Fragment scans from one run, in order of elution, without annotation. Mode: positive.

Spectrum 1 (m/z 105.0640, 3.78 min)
# vs, 50-100%
105.064
# s, 15-50%
103.048
# w, 0-4%
79.044

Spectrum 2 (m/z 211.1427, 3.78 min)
# vs, 50-100%
211.140
# s, 15-50%
114.088 154.071
# m, 4-15%
98.055 100.069 110.071 115.994 127.082 150.125 150.970 152.982 153.053 155.078 155.151 180.013 183.150
# w, 0-4%
86.078 170.991

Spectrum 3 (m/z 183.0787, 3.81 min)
# vs, 50-100%
105.029 183.078
# m, 4-15%
79.050 84.077 84.954 86.091 104.902 104.999 106.024 112.107 112.953 130.998 141.956 159.967 162.003 164.078 176.980

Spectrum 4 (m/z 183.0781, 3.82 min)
# vs, 50-100%
105.028 183.076
# s, 15-50%
77.028 95.078 121.077 127.118
# m, 4-15%
84.954 86.073 109.068 113.956 114.984 118.939 141.951 147.052 153.098 154.998 155.116 156.122 169.046 177.003 179.106

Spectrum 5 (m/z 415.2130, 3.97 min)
# vs, 50-100%
119.080
# s, 15-50%
135.075
# m, 4-15%
107.081 120.083 136.085
# w, 0-4%
102.045 118.065 216.050 259.149 281.137 293.202 324.071 329.151 392.108 393.053

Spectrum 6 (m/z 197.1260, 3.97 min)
# vs, 50-100%
197.128
# m, 4-15%
85.055 91.029 95.079 97.983 98.055 98.968 101.073 106.010 112.106 120.076 124.105 126.063 141.133 150.977 151.974 154.073 168.068 169.135 171.145 174.977

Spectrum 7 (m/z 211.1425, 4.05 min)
# vs, 50-100%
211.141
# s, 15-50%
86.088
# m, 4-15%
84.953 98.054 105.029 114.089 135.116 136.989 138.122 139.107 141.048 149.094 154.135 155.064 185.019 208.083
# w, 0-4%
125.058

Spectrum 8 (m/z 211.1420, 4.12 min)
# vs, 50-100%
211.142
# m, 4-15%
86.090 98.054 114.048 138.108 146.996 149.008 153.061 155.150 178.083 183.152 194.117
# w, 0-4%
99.057 114.088 118.915 126.016 154.067 155.075 171.987 176.973 180.112 186.934

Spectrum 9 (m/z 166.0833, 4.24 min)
# vs, 50-100%
84.954 120.075
# s, 15-50%
166.083
# m, 4-15%
102.966 111.022 119.067 120.051 120.973 121.079 124.073 125.986 131.048 131.971 134.005 139.121 142.034 143.987 149.007 162.008 163.011

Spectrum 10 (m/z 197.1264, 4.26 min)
# vs, 50-100%
197.126
# m, 4-15%
91.051 98.054 101.069 120.077 121.097 136.925 141.135 169.131 173.125
# w, 0-4%
121.077 124.109 141.120 144.973 152.084 153.134 154.074 155.968 163.008 165.135 170.134 179.047

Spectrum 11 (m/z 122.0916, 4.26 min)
# vs, 50-100%
105.064
# m, 4-15%
79.047 106.067 122.091
# w, 0-4%
109.021

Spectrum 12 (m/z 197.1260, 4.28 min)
# vs, 50-100%
197.126
# m, 4-15%
141.135 169.129
# w, 0-4%
98.053 115.082 120.076 125.112 127.967 149.024 149.050 153.031 167.110 170.131 180.098 186.997 192.145

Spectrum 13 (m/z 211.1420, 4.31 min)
# vs, 50-100%
211.141
# s, 15-50%
86.090
# m, 4-15%
81.064 98.055 138.118 155.069 168.858 169.015 183.146 184.140 189.082
# w, 0-4%
99.058 114.086 207.050

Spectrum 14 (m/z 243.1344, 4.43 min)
# vs, 50-100%
243.134
# s, 15-50%
120.075
# m, 4-15%
81.060 101.073 101.086 130.103 157.094 159.113 166.991 176.942 182.068 190.054 207.062 213.017 220.952 225.140 226.163 227.133 230.102 234.135

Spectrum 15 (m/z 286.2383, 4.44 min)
# vs, 50-100%
86.089 132.098
# m, 4-15%
81.063 85.097 110.064 111.039 128.915 133.101 138.050 144.120 155.138 160.019 202.111 216.924 217.116 232.052 232.070 233.129 234.111 243.132 251.145 274.928

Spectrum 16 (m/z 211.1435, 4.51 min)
# vs, 50-100%
211.145
# s, 15-50%
98.054
# m, 4-15%
86.090 87.095 114.083 123.084 127.079 138.125 139.129 151.015 153.056 154.072 183.150 185.166 196.007
# w, 0-4%
86.064 87.869 147.026

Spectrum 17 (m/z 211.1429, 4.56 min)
# vs, 50-100%
211.142
# s, 15-50%
86.090 183.149
# m, 4-15%
84.954 110.081 114.077 125.982 127.057 154.072 166.124 169.075
# w, 0-4%
95.078 114.048 137.104 143.986 151.071 167.116 191.037

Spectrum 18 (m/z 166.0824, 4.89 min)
# vs, 50-100%
120.077
# s, 15-50%
84.953 102.965 121.078 125.981
# m, 4-15%
109.097 134.884 166.086

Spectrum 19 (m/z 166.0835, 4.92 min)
# vs, 50-100%
120.074
# s, 15-50%
84.954 164.059 166.087
# m, 4-15%
98.047 102.964 103.050 139.112 142.981 149.007

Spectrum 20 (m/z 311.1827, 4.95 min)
# vs, 50-100%
311.185
# m, 4-15%
130.051 142.152 145.063 152.053 156.073 161.882 175.065 182.070 183.205 197.120 211.009 231.028 243.905 254.985 261.112 270.865 272.036 281.984 309.123
# w, 0-4%
206.967

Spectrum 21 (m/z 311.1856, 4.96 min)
# vs, 50-100%
311.182
# s, 15-50%
182.079
# m, 4-15%
82.939 110.965 127.112 131.067 152.135 165.051 180.072 195.016 212.102 222.855 228.865 244.149 248.889 258.099 270.913 272.097 288.057 296.986 309.102 309.129

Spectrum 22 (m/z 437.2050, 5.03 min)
# vs, 50-100%
203.101
# s, 15-50%
136.071
# m, 4-15%
84.076 91.046 137.061 198.043 203.065 204.097 207.113 208.117 211.137 213.783 229.154 246.129 271.856 276.085 281.184 323.184 342.110 363.800 370.997 393.153

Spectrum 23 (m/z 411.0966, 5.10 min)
# vs, 50-100%
411.095
# m, 4-15%
178.110 315.170 331.067
# w, 0-4%
113.955 141.139 177.983 185.011 211.124 213.117 225.055 271.915 294.932 301.143 305.736 326.958 344.931 349.092 365.120 373.160 386.886 389.112

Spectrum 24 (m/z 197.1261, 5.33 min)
# vs, 50-100%
197.129
# s, 15-50%
141.135 169.128
# m, 4-15%
114.093 115.947 124.110 153.059 154.071 154.990 155.080 178.888 180.087 180.103 183.006 191.024

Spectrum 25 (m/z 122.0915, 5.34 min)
# vs, 50-100%
105.064
# s, 15-50%
122.092
# m, 4-15%
77.031 103.048 106.070

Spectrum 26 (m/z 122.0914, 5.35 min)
# vs, 50-100%
105.064
# s, 15-50%
122.091
# m, 4-15%
79.049 99.001 103.050

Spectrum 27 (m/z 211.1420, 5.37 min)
# vs, 50-100%
211.141
# m, 4-15%
82.975 86.090 98.057 111.034 114.089 132.061 139.084 140.077 154.067 154.964 155.151 167.023 183.131 193.072
# w, 0-4%
113.029 194.013

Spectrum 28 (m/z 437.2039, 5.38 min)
# vs, 50-100%
203.100
# s, 15-50%
136.072
# m, 4-15%
86.090 140.064 159.003 204.100 207.111 209.056 211.150 236.117 247.076 263.200 309.008 331.088 381.168 392.142
# w, 0-4%
202.999 285.938 293.000 302.146 330.164 407.163

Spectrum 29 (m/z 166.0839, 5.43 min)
# vs, 50-100%
120.076
# s, 15-50%
84.953 166.085
# m, 4-15%
85.956 111.022 119.058 120.049 125.980 140.042 142.033 142.962 144.007 154.055 162.004
# w, 0-4%
108.101

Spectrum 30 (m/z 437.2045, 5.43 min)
# vs, 50-100%
203.101
# s, 15-50%
136.069
# m, 4-15%
137.177 152.068 174.901 207.050 207.117 211.151 212.815 215.133 242.047 277.096 288.097 308.102 310.967 322.890 337.117 345.046 391.866 393.144 412.178 425.114

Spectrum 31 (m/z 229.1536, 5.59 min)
# vs, 50-100%
229.153
# s, 15-50%
83.079 181.012 181.101 206.096 211.107
# m, 4-15%
152.970 163.080 164.908 181.963 183.151 183.969 200.935 206.930 208.994 213.224 214.204 220.141

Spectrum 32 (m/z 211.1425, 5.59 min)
# vs, 50-100%
211.142
# m, 4-15%
86.086 98.055 114.082 138.126 150.993 154.084 166.941 183.148 189.039
# w, 0-4%
99.055 100.069 194.114

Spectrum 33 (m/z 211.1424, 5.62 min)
# vs, 50-100%
211.142
# s, 15-50%
98.050
# m, 4-15%
86.090 99.055 127.086 152.037 154.073 160.035 162.005 183.155 191.020

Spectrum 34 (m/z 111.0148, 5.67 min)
# vs, 50-100%
97.003 106.010
# s, 15-50%
87.998 88.993 96.004
# m, 4-15%
75.939 84.073 86.997 88.021 91.978 97.025 99.005 107.008 109.005
# w, 0-4%
108.886

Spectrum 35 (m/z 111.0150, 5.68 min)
# vs, 50-100%
97.004 98.001 106.010
# s, 15-50%
79.007 87.999 88.018 90.950 101.946
# m, 4-15%
86.996 88.037 96.001 100.020 107.006

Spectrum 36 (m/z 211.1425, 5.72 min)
# vs, 50-100%
211.141
# m, 4-15%
84.951 86.087 98.051 115.081 154.071 162.001 172.953 179.023 183.145 185.040
# w, 0-4%
109.063 114.085 127.082 130.984 138.124 167.150 185.166 193.073

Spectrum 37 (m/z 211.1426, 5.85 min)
# vs, 50-100%
211.141
# m, 4-15%
86.091 98.052 140.139 154.068 155.151 156.153 183.144 185.147
# w, 0-4%
84.073 138.127 200.077

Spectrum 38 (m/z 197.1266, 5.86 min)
# vs, 50-100%
197.127
# m, 4-15%
84.072 84.948 85.058 100.075 102.942 120.086 124.102 126.958 135.961 141.130 149.958 154.075 174.953 174.989 176.000 192.987
# w, 0-4%
144.034

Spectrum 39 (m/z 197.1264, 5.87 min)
# vs, 50-100%
197.127
# m, 4-15%
85.075 118.945 120.077 121.069 124.107 127.033 127.084 140.946 141.145 143.129 149.004 151.937 155.072 176.070 182.073
# w, 0-4%
80.938 154.070 170.047 174.967

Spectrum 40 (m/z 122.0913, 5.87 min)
# vs, 50-100%
105.063
# s, 15-50%
122.093
# m, 4-15%
77.031 81.064 106.068 107.006
# w, 0-4%
106.959

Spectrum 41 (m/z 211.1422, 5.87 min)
# vs, 50-100%
211.140
# m, 4-15%
86.090 93.064 97.988 98.049 122.909 139.112 151.100 154.067 155.152 183.148 187.002
# w, 0-4%
87.093 125.062 151.076

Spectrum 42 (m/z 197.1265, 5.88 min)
# vs, 50-100%
197.126
# m, 4-15%
83.011 97.094 98.030 132.006 133.919 142.100 154.075 169.133 171.142 172.981 174.967 178.123
# w, 0-4%
100.068 102.051 120.075 129.931 131.946 132.038 138.070 146.010 165.005

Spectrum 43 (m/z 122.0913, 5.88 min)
# vs, 50-100%
105.063
# s, 15-50%
106.070 122.091
# m, 4-15%
79.042 98.001 99.000 101.003 103.047 106.113 114.005

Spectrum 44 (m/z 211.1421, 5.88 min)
# vs, 50-100%
211.144
# m, 4-15%
86.090 98.055 114.086 119.081 135.110 154.069 166.114 183.151 192.097 195.087 209.002

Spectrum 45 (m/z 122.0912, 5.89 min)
# vs, 50-100%
105.064
# s, 15-50%
122.091
# m, 4-15%
79.046 88.016 105.003 107.007
# w, 0-4%
94.022 106.064

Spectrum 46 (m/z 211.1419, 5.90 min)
# vs, 50-100%
211.142
# m, 4-15%
86.089 98.052 114.081 137.066 138.118 143.988 155.068 185.159 185.946
# w, 0-4%
160.996 164.069 174.893

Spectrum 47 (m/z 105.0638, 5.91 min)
# vs, 50-100%
105.064
# s, 15-50%
103.048
# m, 4-15%
81.028

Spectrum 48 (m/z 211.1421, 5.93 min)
# vs, 50-100%
211.140
# s, 15-50%
154.067
# m, 4-15%
86.089 98.058 109.095 111.112 150.058 153.046 155.071 162.005 165.075 168.074
# w, 0-4%
184.129 207.123

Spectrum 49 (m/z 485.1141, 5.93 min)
# vs, 50-100%
485.113
# w, 0-4%
147.075 183.113 192.964 199.958 215.019 215.065 224.086 226.034 227.037 245.114 251.091 268.984 285.026 299.075 300.058 312.773 319.228 334.855 364.004 378.423 410.151

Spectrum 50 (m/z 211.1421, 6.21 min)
# vs, 50-100%
211.141
# m, 4-15%
86.091 98.051 114.074 121.077 138.121 151.029 168.122 169.094 183.147 184.150 185.105
# w, 0-4%
194.112

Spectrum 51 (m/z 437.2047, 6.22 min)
# vs, 50-100%
203.099
# s, 15-50%
136.071 204.104
# m, 4-15%
98.053 148.041 187.105 207.109 231.127 239.155 261.124 281.047 345.853 366.156 377.185 377.707 379.248 402.877 433.063
# w, 0-4%
92.050 265.054 301.120 377.660

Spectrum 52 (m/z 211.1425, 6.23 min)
# vs, 50-100%
211.141
# m, 4-15%
86.088 98.052 138.125 153.070 154.073 192.010
# w, 0-4%
82.058 114.085 114.101 127.083 140.135 153.049 167.152 186.933

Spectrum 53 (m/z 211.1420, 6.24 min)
# vs, 50-100%
211.141
# s, 15-50%
86.090
# m, 4-15%
81.063 98.054 110.061 126.076 138.121 139.127 140.134 154.071
# w, 0-4%
189.005

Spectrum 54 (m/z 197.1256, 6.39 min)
# vs, 50-100%
197.124
# s, 15-50%
154.072
# m, 4-15%
84.078 104.049 110.057 113.129 120.071 129.097 130.078 152.102 153.061 155.074 166.067 169.133 173.974

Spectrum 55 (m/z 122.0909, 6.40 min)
# vs, 50-100%
105.063
# s, 15-50%
79.048 122.093
# w, 0-4%
106.069

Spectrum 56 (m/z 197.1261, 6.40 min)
# vs, 50-100%
197.125
# s, 15-50%
84.073 120.077 154.068
# m, 4-15%
84.016 98.063 100.068 103.046 120.063 133.970 134.957 138.902 143.968 148.959 151.977 153.134 172.966

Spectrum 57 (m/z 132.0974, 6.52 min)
# vs, 50-100%
86.089
# s, 15-50%
87.094 111.014
# m, 4-15%
87.998 107.006 110.009 122.963

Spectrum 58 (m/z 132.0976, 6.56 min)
# vs, 50-100%
86.089
# s, 15-50%
106.009 132.097
# m, 4-15%
79.991 87.998 96.999 98.005 113.964 114.974 124.950 125.956

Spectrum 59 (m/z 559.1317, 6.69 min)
# vs, 50-100%
559.130
# m, 4-15%
227.040 360.197 374.096
# w, 0-4%
180.986 199.990 205.062 211.002 223.064 244.889 266.848 268.982 272.856 286.008 299.073 311.035 335.191 356.053 358.067 362.254 373.101 527.020

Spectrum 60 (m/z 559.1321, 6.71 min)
# vs, 50-100%
559.132
# m, 4-15%
225.055 227.045 358.079 373.093
# w, 0-4%
207.031 209.027 223.061 224.056 226.044 233.082 299.077 300.074 301.055 301.213 351.858 355.055 361.194 371.093 371.112 375.088 494.124

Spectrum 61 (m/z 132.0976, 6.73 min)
# vs, 50-100%
86.091
# s, 15-50%
106.008 115.961
# m, 4-15%
85.078 97.001 98.002 109.018 114.051

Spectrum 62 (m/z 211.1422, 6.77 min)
# vs, 50-100%
211.141
# s, 15-50%
86.087
# m, 4-15%
114.087 148.939 169.057 183.143
# w, 0-4%
98.054 138.125 154.066

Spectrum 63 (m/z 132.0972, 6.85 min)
# vs, 50-100%
86.088
# s, 15-50%
115.961 132.096
# m, 4-15%
75.940 83.079 96.996 100.003 101.002 106.007 116.967

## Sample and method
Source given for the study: Homo sapiens
Mass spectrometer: maXis
Study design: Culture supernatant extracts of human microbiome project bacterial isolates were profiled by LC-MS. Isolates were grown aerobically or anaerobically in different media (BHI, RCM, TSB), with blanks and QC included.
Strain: Staphylococcus epidermidis NIHLM067
Medium: tryptic soy broth
Setting: aerobic
Material: culture supernatant
Extract: SPE, 100% methanol elution
Method: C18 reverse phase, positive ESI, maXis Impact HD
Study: HMP cultures full set
Tags: bacteria, cultures, gut
MassIVE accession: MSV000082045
